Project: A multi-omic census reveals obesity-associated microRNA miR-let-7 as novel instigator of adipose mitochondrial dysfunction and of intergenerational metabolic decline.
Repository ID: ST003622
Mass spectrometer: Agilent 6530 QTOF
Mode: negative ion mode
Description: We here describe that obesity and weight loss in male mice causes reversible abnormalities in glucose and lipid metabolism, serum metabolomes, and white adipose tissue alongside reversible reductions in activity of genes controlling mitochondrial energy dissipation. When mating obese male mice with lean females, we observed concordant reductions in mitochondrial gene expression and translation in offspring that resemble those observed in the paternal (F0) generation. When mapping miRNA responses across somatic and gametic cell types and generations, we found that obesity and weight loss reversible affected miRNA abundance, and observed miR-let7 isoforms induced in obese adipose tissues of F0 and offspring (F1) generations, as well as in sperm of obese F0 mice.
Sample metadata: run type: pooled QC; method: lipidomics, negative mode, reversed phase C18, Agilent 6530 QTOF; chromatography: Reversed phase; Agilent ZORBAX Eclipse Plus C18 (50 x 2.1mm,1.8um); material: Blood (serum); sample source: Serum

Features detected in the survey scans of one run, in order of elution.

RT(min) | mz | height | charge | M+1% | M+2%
9.17 | 527.445 | 1.2e3 | - | - | -
9.17 | 341.111 | 1.1e3 | - | - | -
9.18 | 309.173 | 1.0e3 | - | - | -
9.18 | 417.035 | 9.2e2 | - | - | -
9.19 | 403.005 | 1.2e3 | - | - | -
9.19 | 321.001 | 1.5e3 | - | - | -
9.19 | 291.199 | 1.0e3 | - | - | -
9.19 | 300.010 | 1.7e3 | - | - | -
9.20 | 121.031 | 1.1e3 | - | - | -
9.20 | 956.978 | 9.5e2 | - | - | -
9.20 | 422.131 | 1.5e3 | - | - | -
9.21 | 293.179 | 1.7e3 | - | - | -
9.21 | 197.050 | 1.4e3 | - | - | -
9.21 | 59.098 | 1.1e3 | - | - | -
9.21 | 438.964 | 9.6e2 | - | - | -
9.21 | 375.180 | 9.4e2 | - | - | -
9.22 | 119.155 | 1.2e3 | - | - | -
9.22 | 309.175 | 1.0e3 | - | - | -
9.22 | 277.183 | 1.0e3 | - | - | -
9.23 | 738.696 | 1.6e3 | - | - | -
9.23 | 174.001 | 9.2e2 | - | - | -
9.23 | 752.711 | 1.3e3 | - | - | -
9.24 | 376.103 | 1.0e3 | - | - | -
9.24 | 504.999 | 9.6e2 | - | - | -
9.24 | 305.164 | 1.0e3 | - | - | -
9.24 | 288.019 | 9.9e2 | - | - | -
9.25 | 223.141 | 1.5e3 | - | - | -
9.25 | 1034.335 | 1.0e3 | - | - | -
9.25 | 782.722 | 1.6e3 | 1 | 50 | 33
9.25 | 309.178 | 1.1e3 | - | - | -
9.25 | 253.219 | 1.0e3 | - | - | -
9.26 | 253.032 | 9.4e2 | - | - | -
9.26 | 358.996 | 1.4e3 | - | - | -
9.26 | 203.025 | 9.6e2 | - | - | -
9.27 | 283.033 | 1.6e3 | - | - | -
9.27 | 957.970 | 1.2e3 | - | - | -
9.28 | 530.997 | 1.1e3 | - | - | -
9.28 | 447.033 | 1.0e3 | - | - | -
9.28 | 701.016 | 1.2e3 | - | - | -
9.29 | 722.700 | 1.2e3 | - | - | -
9.29 | 293.176 | 1.4e3 | - | - | -
9.29 | 1647.986 | 1.1e3 | - | - | -
9.29 | 527.450 | 1.1e3 | - | - | -
9.30 | 873.024 | 1.0e3 | 1 | 40 | -
9.30 | 118.970 | 1.2e3 | - | - | -
9.30 | 309.174 | 1.1e3 | - | - | -
9.30 | 269.086 | 1.1e3 | - | - | -
9.30 | 121.031 | 9.7e2 | - | - | -
9.30 | 836.694 | 9.1e2 | - | - | -
9.31 | 449.000 | 1.2e3 | - | - | -
9.31 | 422.134 | 1.3e3 | - | - | -
9.31 | 223.141 | 1.4e3 | - | - | -
9.32 | 253.029 | 1.0e3 | - | - | -
9.32 | 223.181 | 9.1e2 | - | - | -
9.33 | 59.077 | 2.1e3 | - | - | -
9.33 | 155.000 | 1.6e3 | - | - | -
9.34 | 160.977 | 1.1e3 | - | - | -
9.34 | 421.155 | 9.3e2 | - | - | -
9.34 | 197.964 | 1.1e3 | - | - | -
9.34 | 628.020 | 1.1e3 | - | - | -
9.34 | 253.032 | 1.0e3 | - | - | -
9.35 | 300.010 | 1.8e3 | - | - | -
9.35 | 253.217 | 1.8e3 | - | - | -
9.35 | 367.002 | 1.1e3 | - | - | -
9.36 | 291.198 | 1.1e3 | - | - | -
9.36 | 449.004 | 1.0e3 | - | - | -
9.36 | 101.001 | 1.2e3 | - | - | -
9.37 | 217.122 | 1.3e3 | - | - | -
9.37 | 113.990 | 1.1e3 | - | - | -
9.37 | 118.969 | 1.1e3 | - | - | -
9.37 | 587.001 | 1.1e3 | - | - | -
9.37 | 160.975 | 1.3e3 | - | - | -
9.38 | 203.027 | 9.1e2 | - | - | -
9.38 | 283.030 | 1.4e3 | - | - | -
9.38 | 309.171 | 9.2e2 | - | - | -
9.40 | 335.034 | 1.3e3 | - | - | -
9.40 | 365.031 | 1.1e3 | - | - | -
9.40 | 785.006 | 1.1e3 | - | - | -
9.40 | 309.175 | 9.4e2 | - | - | -
9.40 | 422.133 | 1.4e3 | - | - | -
9.40 | 454.118 | 9.1e2 | - | - | -
9.42 | 546.019 | 1.1e3 | - | - | -
9.42 | 447.033 | 1.0e3 | - | - | -
9.43 | 321.003 | 1.1e3 | - | - | -
9.43 | 531.003 | 1.0e3 | - | - | -
9.43 | 421.152 | 9.1e2 | - | - | -
9.44 | 448.998 | 1.3e3 | - | - | -
9.44 | 197.051 | 1.2e3 | - | - | -
9.44 | 353.202 | 1.1e3 | - | - | -
9.44 | 121.031 | 1.0e3 | - | - | -
9.45 | 256.236 | 1.1e3 | - | - | -
9.45 | 421.158 | 9.1e2 | - | - | -
9.45 | 309.173 | 1.1e3 | - | - | -
9.45 | 527.446 | 1.0e3 | - | - | -
9.45 | 440.999 | 9.9e2 | - | - | -
9.46 | 305.215 | 1.5e3 | - | - | -
9.46 | 118.969 | 1.0e3 | - | - | -
9.46 | 283.033 | 1.3e3 | - | - | -
9.47 | 279.233 | 1.5e3 | - | - | -
9.47 | 546.023 | 9.3e2 | - | - | -
9.47 | 217.161 | 9.1e2 | - | - | -
9.47 | 539.002 | 1.4e3 | - | - | -
9.47 | 358.999 | 1.1e3 | - | - | -
9.47 | 253.033 | 9.8e2 | - | - | -
9.47 | 587.006 | 9.5e2 | - | - | -
9.48 | 101.018 | 9.5e2 | - | - | -
9.48 | 155.001 | 1.4e3 | - | - | -
9.49 | 341.114 | 9.8e2 | - | - | -
9.49 | 223.140 | 1.5e3 | - | - | -
9.49 | 766.727 | 1.2e3 | - | - | -
9.49 | 220.995 | 9.3e2 | - | - | -
9.50 | 1034.325 | 1.2e3 | - | - | -
9.50 | 422.130 | 1.7e3 | - | - | -
9.50 | 283.264 | 2.2e3 | - | - | -
9.50 | 382.013 | 1.4e3 | 1 | 41 | -
9.50 | 531.000 | 9.8e2 | - | - | -
9.51 | 280.979 | 1.8e3 | - | - | -
9.51 | 305.163 | 1.1e3 | - | - | -
9.52 | 269.091 | 9.5e2 | - | - | -
9.52 | 119.155 | 1.2e3 | - | - | -
9.53 | 217.122 | 1.3e3 | - | - | -
9.53 | 309.174 | 1.1e3 | - | - | -
9.53 | 695.006 | 9.9e2 | - | - | -
9.53 | 983.004 | 9.7e2 | - | - | -
9.53 | 223.184 | 9.0e2 | - | - | -
9.54 | 265.148 | 1.5e3 | - | - | -
9.54 | 485.007 | 1.0e3 | - | - | -
9.54 | 321.005 | 1.3e3 | - | - | -
9.54 | 873.025 | 9.9e2 | - | - | -
9.54 | 160.974 | 9.6e2 | - | - | -
9.54 | 449.000 | 1.2e3 | - | - | -
9.54 | 403.007 | 1.1e3 | - | - | -
9.54 | 353.201 | 9.3e2 | - | - | -
9.55 | 280.981 | 1.3e3 | - | - | -
9.55 | 291.198 | 1.1e3 | - | - | -
9.55 | 374.993 | 1.7e3 | - | - | -
9.55 | 220.998 | 1.1e3 | - | - | -
9.55 | 608.989 | 9.3e2 | - | - | -
9.56 | 248.961 | 1.9e3 | - | - | -
9.57 | 217.122 | 1.5e3 | - | - | -
9.57 | 485.005 | 9.6e2 | - | - | -
9.57 | 446.203 | 1.2e3 | - | - | -
9.57 | 100.999 | 1.1e3 | - | - | -
9.58 | 538.998 | 1.9e3 | - | - | -
9.58 | 179.055 | 9.2e2 | - | - | -
9.59 | 223.140 | 1.5e3 | - | - | -
9.59 | 366.995 | 9.3e2 | - | - | -
9.59 | 579.392 | 1.1e3 | - | - | -
9.59 | 197.048 | 1.1e3 | - | - | -
9.59 | 277.182 | 1.0e3 | - | - | -
9.59 | 423.137 | 9.2e2 | - | - | -
9.59 | 269.089 | 1.1e3 | - | - | -
9.59 | 447.034 | 1.1e3 | - | - | -
9.60 | 253.030 | 1.0e3 | - | - | -
9.61 | 983.008 | 9.0e2 | - | - | -
9.62 | 293.178 | 1.7e3 | - | - | -
9.62 | 100.999 | 1.4e3 | - | - | -
9.62 | 113.072 | 1.4e3 | - | - | -
9.62 | 464.015 | 1.3e3 | - | - | -
9.63 | 505.000 | 1.0e3 | - | - | -
9.63 | 341.109 | 1.1e3 | - | - | -
9.63 | 119.157 | 1.0e3 | - | - | -
9.63 | 203.029 | 9.9e2 | - | - | -
9.63 | 225.017 | 9.4e2 | - | - | -
9.64 | 456.996 | 1.8e3 | - | - | -
9.64 | 155.002 | 1.4e3 | - | - | -
9.64 | 155.004 | 1.3e3 | - | - | -
9.64 | 409.310 | 9.1e2 | - | - | -
9.65 | 283.031 | 1.5e3 | - | - | -
9.65 | 797.034 | 1.1e3 | - | - | -
9.65 | 956.979 | 9.2e2 | - | - | -
9.65 | 389.289 | 1.0e3 | - | - | -
9.66 | 160.975 | 1.2e3 | - | - | -
9.66 | 587.003 | 1.1e3 | - | - | -
9.66 | 376.101 | 1.1e3 | - | - | -
9.66 | 217.122 | 1.3e3 | - | - | -
9.67 | 291.196 | 1.1e3 | - | - | -
9.68 | 293.176 | 1.4e3 | - | - | -
9.68 | 440.999 | 1.1e3 | - | - | -
9.68 | 365.025 | 1.1e3 | - | - | -
9.68 | 287.993 | 1.0e3 | - | - | -
9.69 | 403.004 | 1.5e3 | - | - | -
9.69 | 485.008 | 1.2e3 | - | - | -
9.69 | 159.078 | 9.4e2 | - | - | -
9.69 | 613.008 | 1.1e3 | - | - | -
9.70 | 220.997 | 1.2e3 | - | - | -
9.70 | 219.005 | 9.5e2 | - | - | -
9.70 | 447.034 | 1.1e3 | - | - | -
9.71 | 321.001 | 1.7e3 | - | - | -
9.71 | 293.179 | 1.7e3 | - | - | -
9.71 | 197.963 | 9.1e2 | - | - | -
9.71 | 283.030 | 1.3e3 | - | - | -
9.72 | 59.098 | 1.1e3 | - | - | -
9.72 | 341.108 | 1.1e3 | - | - | -
9.73 | 223.141 | 1.6e3 | - | - | -
9.73 | 417.036 | 1.0e3 | - | - | -
9.73 | 253.032 | 1.1e3 | - | - | -
9.74 | 155.004 | 1.2e3 | - | - | -
9.74 | 531.001 | 1.1e3 | - | - | -
9.74 | 297.082 | 1.0e3 | - | - | -
